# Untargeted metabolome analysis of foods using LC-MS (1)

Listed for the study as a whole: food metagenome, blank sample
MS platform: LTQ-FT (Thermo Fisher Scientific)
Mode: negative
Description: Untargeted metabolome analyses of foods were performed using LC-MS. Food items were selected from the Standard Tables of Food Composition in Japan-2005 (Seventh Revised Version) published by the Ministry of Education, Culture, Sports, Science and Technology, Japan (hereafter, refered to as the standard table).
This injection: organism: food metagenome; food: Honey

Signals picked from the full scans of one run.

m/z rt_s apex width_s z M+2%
394.576 2080 6.5e3 26 - -
361.111 2082 2.1e4 28 1 -
351.090 2082 1.7e4 196 - -
663.314 2082 1.6e4 14 1 -
477.193 2082 1.0e4 21 1 -
879.318 2082 7.0e3 16 1 -
297.132 2082 6.9e3 17 - -
181.049 2082 6.2e3 28 - -
682.366 2084 9.4e3 17 1 -
531.238 2084 8.3e3 21 1 -
677.183 2084 6.6e3 12 1 -
527.228 2087 3.0e4 48 1 7
393.173 2087 8.5e3 28 - -
316.185 2089 1.7e4 14 1 -
613.808 2089 1.4e4 19 - -
496.246 2089 1.1e4 12 - -
552.429 2089 1.0e4 22 - -
789.177 2089 8.1e3 17 - -
666.372 2089 6.4e3 10 - -
424.943 2096 7.3e3 72 - -
431.152 2099 3.2e4 19 1 -
300.191 2099 9.3e3 17 - -
480.251 2099 8.5e3 17 - -
552.417 2099 8.1e3 43 - -
424.937 2099 7.5e3 29 - -
543.177 2099 7.1e3 43 - -
349.184 2101 2.2e4 38 1 -
613.799 2101 1.1e4 24 - -
657.215 2101 7.6e3 17 1 -
341.106 2104 1.5e4 153 - -
613.779 2104 1.1e4 12 - -
593.201 2111 4.9e4 17 1 -
493.187 2113 6.6e3 19 - -
789.164 2116 1.0e4 36 - -
1380.984 2116 6.2e3 50 - -
690.523 2118 1.4e4 55 - -
394.592 2118 7.2e3 34 - -
613.805 2120 1.2e4 19 - -
507.156 2120 1.1e4 26 1 -
552.425 2120 8.0e3 33 - -
424.947 2120 7.1e3 24 - -
635.080 2120 6.3e3 29 - -
687.215 2123 6.8e3 17 - -
345.116 2123 6.4e3 17 - -
495.166 2125 1.1e4 34 1 -
549.212 2128 1.1e4 14 1 -
481.187 2128 7.9e3 59 - -
324.099 2128 6.4e3 146 - -
393.173 2130 1.5e4 43 - -
613.781 2130 7.4e3 14 - -
703.255 2132 1.3e4 17 1 -
483.203 2132 7.9e3 14 1 -
504.166 2137 3.2e4 17 1 -
395.189 2140 4.1e4 50 - -
613.764 2142 1.4e4 12 - -
789.116 2142 1.0e4 9 - -
552.388 2142 8.6e3 16 - -
460.326 2142 6.3e3 7 - -
1380.907 2142 6.0e3 9 - -
188.034 2144 1.1e4 7 - -
593.201 2144 7.2e3 21 1 -
863.323 2144 6.6e3 36 1 -
301.117 2144 6.1e3 17 - -
689.277 2146 9.1e3 72 1 -
587.285 2146 8.0e3 29 1 -
349.184 2149 1.3e4 31 - -
573.233 2149 1.1e4 21 1 -
782.237 2149 6.6e3 14 1 -
690.494 2154 1.0e4 12 - -
613.776 2154 9.1e3 17 - -
716.266 2154 8.1e3 34 - -
789.131 2154 7.1e3 19 - -
179.055 2156 4.5e4 137 - -
188.034 2156 4.2e4 14 - -
659.230 2158 2.1e4 21 1 -
848.267 2158 1.2e4 14 1 -
144.045 2158 8.8e3 17 - -
700.271 2158 7.6e3 30 - -
645.184 2158 6.8e3 23 - -
690.503 2161 1.5e4 41 - -
613.784 2161 1.4e4 30 - -
789.142 2161 1.1e4 49 - -
394.581 2161 8.4e3 30 - -
1380.955 2161 7.4e3 14 - -
497.151 2161 7.0e3 16 1 -
460.344 2161 6.4e3 54 - -
920.657 2161 6.1e3 51 - -
552.403 2163 8.6e3 11 - -
554.217 2163 6.2e3 18 - -
670.225 2165 2.7e4 30 1 -
144.045 2168 1.4e4 18 - -
604.059 2168 9.6e3 20 1 -
613.814 2168 9.0e3 9 - -
613.803 2168 8.0e3 11 - -
789.173 2168 6.3e3 9 - -
368.095 2170 4.4e4 37 - -
692.193 2170 3.1e4 35 1 9
620.031 2170 2.6e4 20 1 -
568.196 2170 2.4e4 20 1 -
524.171 2170 1.3e4 46 1 -
144.044 2170 1.3e4 9 - -
672.241 2170 1.2e4 20 1 -
430.993 2170 1.0e4 23 - -
481.131 2170 7.2e3 1057 - -
512.135 2170 6.7e3 30 - -
888.276 2170 6.0e3 20 1 -
179.055 2172 4.0e4 51 - -
714.250 2172 2.7e4 22 1 -
874.281 2172 2.4e4 30 1 11
522.155 2172 2.1e4 27 1 -
337.090 2172 2.0e4 25 1 -
526.129 2172 1.8e4 20 1 -
648.184 2172 1.2e4 18 1 -
1036.328 2172 1.0e4 30 1 -
700.234 2172 9.2e3 39 - -
536.207 2172 9.2e3 30 1 -
505.150 2172 6.6e3 18 - -
576.201 2174 1.9e4 18 1 -
690.484 2174 1.5e4 20 - -
613.767 2174 1.5e4 16 2 -
789.123 2174 1.1e4 9 - -
620.189 2174 9.9e3 16 1 -
394.569 2174 6.7e3 13 - -
686.219 2176 1.6e4 32 1 -
690.514 2176 1.4e4 46 - -
614.200 2176 6.4e3 23 - -
425.236 2181 1.2e4 21 1 -
613.809 2183 9.1e3 10 - -
1171.365 2183 7.7e3 12 1 -
712.234 2183 6.9e3 35 - -
311.111 2183 6.1e3 14 - -
497.182 2186 3.1e4 40 1 -
669.215 2186 7.0e3 14 - -
483.203 2186 6.1e3 19 - -
613.801 2191 1.1e4 10 - -
395.189 2195 4.3e4 26 1 -
545.254 2195 1.7e4 16 1 -
375.126 2198 3.3e4 19 1 -
379.158 2198 2.8e4 44 1 -
537.176 2198 1.2e4 19 1 -
349.184 2198 1.1e4 35 1 -
195.065 2198 1.0e4 23 - -
424.931 2198 7.0e3 24 - -
481.187 2200 9.7e3 50 1 -
552.404 2200 9.0e3 35 - -
363.163 2202 1.8e4 16 1 -
613.774 2202 1.1e4 16 - -
552.395 2202 7.7e3 11 - -
549.212 2202 7.2e3 35 1 -
259.071 2204 2.9e4 14 1 -
226.064 2204 7.4e3 54 - -
179.055 2207 4.1e4 40 - -
863.324 2207 1.5e4 23 1 9
613.794 2207 1.3e4 46 - -
439.131 2207 1.3e4 19 1 -
601.181 2207 1.2e4 19 1 -
293.122 2207 1.1e4 21 - -
595.207 2207 8.2e3 16 1 -
424.944 2207 7.0e3 12 - -
613.159 2209 1.0e4 12 1 -
689.219 2209 7.2e3 21 1 -
619.216 2209 6.2e3 45 - -
613.811 2212 1.1e4 10 - -
933.232 2212 9.5e3 16 1 -
789.178 2212 8.7e3 12 - -
945.317 2212 6.7e3 21 1 -
707.172 2212 6.1e3 14 - -
533.145 2214 2.5e4 21 1 -
717.271 2214 1.2e4 21 1 -
695.193 2214 7.2e3 24 1 -
613.784 2216 1.3e4 29 - -
377.132 2216 7.4e3 19 - -
529.207 2216 6.6e3 47 - -
593.143 2219 2.3e4 14 1 -
613.767 2221 9.6e3 12 - -
552.393 2221 6.6e3 14 - -
447.146 2223 2.7e4 19 1 -
333.116 2223 2.0e4 26 1 -
513.177 2223 8.0e3 19 - -
179.055 2226 4.5e4 34 1 -
401.141 2226 1.6e4 19 1 -
1380.975 2226 6.8e3 28 - -
552.425 2228 7.7e3 17 - -
179.055 2231 4.3e4 38 1 -
527.228 2231 2.3e4 19 1 -
1187.417 2231 1.4e4 31 1 -
690.502 2231 1.4e4 29 - -
789.148 2231 1.0e4 47 - -
893.297 2233 2.4e4 73 - -
847.293 2233 1.4e4 94 1 -
503.156 2233 9.2e3 378 - -
647.237 2235 2.7e4 12 1 -
767.285 2235 1.1e4 19 1 -
552.417 2235 8.7e3 73 - -
424.937 2235 8.2e3 38 - -
394.586 2235 7.5e3 26 - -
361.147 2238 1.6e4 26 - -
613.793 2238 1.3e4 22 - -
563.228 2238 1.1e4 17 1 -
789.157 2238 9.5e3 19 - -
931.290 2240 8.6e3 14 1 -
395.142 2243 2.3e4 21 1 -
613.775 2243 1.3e4 16 - -
690.489 2243 1.3e4 9 - -
789.130 2243 9.4e3 21 - -
552.397 2243 8.5e3 9 - -
901.328 2243 7.8e3 19 1 -
424.924 2243 6.8e3 17 - -
351.090 2245 1.5e4 54 - -
515.192 2245 1.2e4 21 - -
677.241 2245 1.0e4 21 1 -
565.170 2245 6.6e3 19 - -
394.590 2245 6.1e3 43 - -
441.172 2247 1.0e4 38 1 -
739.280 2247 7.8e3 19 1 -
1021.377 2247 6.1e3 33 1 -
319.137 2249 1.2e4 21 - -
549.176 2249 1.1e4 16 1 -
583.196 2249 9.1e3 50 1 -
367.137 2249 8.7e3 21 1 -
298.091 2249 7.6e3 31 - -
613.797 2252 1.3e4 28 - -
573.233 2252 1.1e4 23 1 -
478.152 2252 7.2e3 28 - -
879.260 2254 7.9e3 23 1 -
447.183 2256 2.0e4 26 - -
722.277 2256 1.0e4 19 1 -
678.252 2256 9.2e3 19 1 -
1028.361 2256 8.3e3 17 1 27
226.064 2256 8.3e3 75 - -
394.597 2256 6.6e3 28 - -
866.314 2259 2.1e4 19 1 -
613.810 2259 1.3e4 19 - -
684.225 2259 1.2e4 21 1 -
730.281 2259 1.0e4 14 - -
789.177 2259 1.0e4 23 - -
522.177 2259 9.2e3 14 1 -
1381.015 2259 6.6e3 10 - -
593.237 2259 6.3e3 23 - -
424.949 2259 6.2e3 23 - -
567.222 2261 1.4e4 21 1 -
911.359 2261 8.7e3 19 1 -
457.167 2264 1.5e4 21 1 -
690.532 2264 1.4e4 17 - -
552.431 2264 8.5e3 23 - -
894.300 2264 7.9e3 30 - -
690.551 2264 6.5e3 12 - -
1025.371 2268 1.2e4 40 1 17
579.186 2268 9.5e3 16 1 -
461.162 2268 8.4e3 16 - -
491.171 2268 6.3e3 18 - -
370.104 2271 2.6e4 143 - -
545.239 2271 8.1e3 21 - -
731.359 2273 1.2e4 11 - -
707.287 2273 1.1e4 14 - -
1051.423 2273 6.6e3 14 1 -
889.375 2275 2.1e4 16 1 -
613.794 2275 1.4e4 14 - -
552.417 2275 8.3e3 11 - -
424.940 2275 6.9e3 47 - -
920.673 2275 6.0e3 18 - -
361.147 2277 3.4e4 39 - -
979.274 2277 1.2e4 18 1 -
483.203 2277 1.1e4 18 - -
625.253 2277 8.8e3 28 1 -
259.071 2280 3.3e4 14 1 -
445.131 2280 1.9e4 21 1 -
351.090 2280 1.6e4 129 - -
613.777 2280 1.1e4 14 - -
903.354 2280 9.4e3 51 1 -
491.135 2282 3.2e4 16 1 -
321.153 2282 1.6e4 21 1 -
945.317 2282 1.3e4 23 1 28
909.270 2282 9.3e3 28 1 -
705.204 2282 6.8e3 14 - -
367.158 2282 6.1e3 28 - -
783.269 2284 4.5e4 19 1 11
297.132 2284 1.4e4 21 1 -
601.181 2284 1.1e4 19 - -
639.232 2284 8.0e3 14 - -
787.217 2284 6.6e3 19 1 -
920.658 2284 6.3e3 16 - -
433.167 2284 6.1e3 30 - -
361.147 2289 4.1e4 12 - -
403.121 2289 1.4e4 12 1 -
895.313 2289 1.2e4 54 1 -
951.055 2289 1.0e4 23 - -
423.183 2289 9.0e3 19 - -
849.309 2289 8.9e3 84 - -
243.122 2289 7.9e3 19 - -
394.584 2289 7.4e3 32 - -
161.045 2289 6.3e3 58 - -
411.183 2291 2.3e4 29 1 -
552.411 2291 1.0e4 24 - -
463.177 2291 9.2e3 45 - -
476.256 2291 8.2e3 21 - -
583.180 2294 1.3e4 17 1 -
701.313 2294 1.2e4 19 1 -
789.172 2294 8.8e3 12 - -
927.317 2294 6.0e3 19 - -
859.330 2296 2.4e4 47 1 12
690.522 2296 1.3e4 31 - -
671.267 2296 1.0e4 21 - -
275.112 2298 6.0e3 17 - -
863.324 2301 2.4e4 47 1 12
613.797 2301 1.2e4 14 - -
789.158 2301 8.9e3 17 - -
552.419 2301 7.7e3 19 - -
353.085 2308 2.5e4 22 1 -
507.166 2308 8.4e3 22 - -
702.280 2308 7.7e3 24 - -
771.185 2310 4.8e4 17 1 -
447.183 2310 1.9e4 17 1 -
613.789 2310 1.1e4 14 - -
394.578 2310 7.5e3 40 - -
877.282 2310 6.8e3 22 1 -
701.276 2315 2.7e4 24 - -
545.239 2315 2.5e4 17 1 -
637.226 2315 1.2e4 33 1 -
595.253 2315 9.5e3 17 - -
707.287 2315 6.7e3 19 - -
506.266 2315 6.0e3 21 - -
688.264 2318 1.4e4 114 - -
889.375 2318 1.4e4 33 - -
552.406 2320 9.2e3 33 - -
699.240 2320 6.9e3 62 - -
460.340 2320 6.6e3 38 - -
505.187 2320 6.1e3 75 - -
370.104 2322 2.4e4 40 - -
613.784 2322 1.5e4 14 - -
690.510 2322 1.5e4 59 - -
381.173 2322 1.3e4 16 - -
341.106 2322 1.2e4 85 - -
427.178 2322 1.1e4 16 - -
789.144 2322 1.1e4 47 - -
717.271 2322 1.1e4 35 1 -
394.582 2322 8.4e3 33 - -
424.932 2322 8.3e3 26 - -
687.261 2325 4.7e4 133 - -
501.213 2325 1.2e4 14 1 -
707.339 2325 7.6e3 9 - -
1009.320 2325 6.9e3 28 - -
385.183 2325 6.5e3 16 - -
179.055 2327 4.2e4 80 1 -
845.351 2327 2.2e4 14 1 -
690.531 2327 1.2e4 12 - -
719.287 2327 6.4e3 21 1 -
766.279 2329 1.0e4 14 1 -
552.433 2329 7.5e3 16 - -
362.151 2332 1.4e4 69 - -
613.801 2332 1.1e4 14 - -
442.175 2332 1.1e4 38 - -
552.424 2332 7.0e3 16 - -
552.396 2336 8.8e3 36 - -
424.925 2336 7.0e3 36 - -
394.572 2336 6.8e3 7 - -
613.790 2339 1.4e4 24 - -
553.207 2339 9.0e3 19 - -
424.933 2339 7.9e3 29 - -
435.219 2339 6.1e3 19 - -
690.512 2341 1.4e4 50 - -
367.137 2341 8.6e3 28 - -
742.387 2341 6.3e3 14 - -
733.265 2343 2.6e4 97 1 -
587.195 2343 1.5e4 60 - -
493.223 2343 1.4e4 19 1 -
576.108 2343 6.8e3 67 - -
543.038 2346 6.6e3 35 - -
441.172 2348 4.4e4 35 - -
527.229 2348 1.6e4 79 - -
965.368 2348 9.4e3 35 - -
563.134 2348 7.9e3 17 - -
637.226 2351 1.3e4 22 1 -
583.196 2351 1.0e4 26 1 -
226.064 2351 6.4e3 137 - -
690.489 2353 1.3e4 31 - -
613.771 2353 1.3e4 24 - -
457.167 2353 9.8e3 26 1 -
435.162 2355 2.2e4 22 1 -
623.210 2355 9.8e3 19 1 -
613.802 2358 9.7e3 12 - -
463.120 2358 9.6e3 14 - -
301.127 2360 8.3e3 36 - -
609.138 2360 7.1e3 12 - -
435.219 2360 6.7e3 17 - -
463.177 2363 2.4e4 36 1 -
755.192 2363 2.1e4 19 1 -
1047.392 2363 9.3e3 27 1 -
673.246 2363 7.8e3 15 - -
539.192 2365 1.9e4 24 1 -
179.055 2370 4.3e4 98 - -
275.112 2370 1.1e4 20 - -
799.310 2370 1.1e4 20 1 -
394.575 2370 6.6e3 41 - -
690.495 2372 1.4e4 29 - -
789.134 2372 9.2e3 34 - -
552.402 2372 8.3e3 44 - -
505.151 2377 3.7e4 17 1 -
459.146 2377 1.4e4 17 1 -
179.055 2380 3.4e4 48 - -
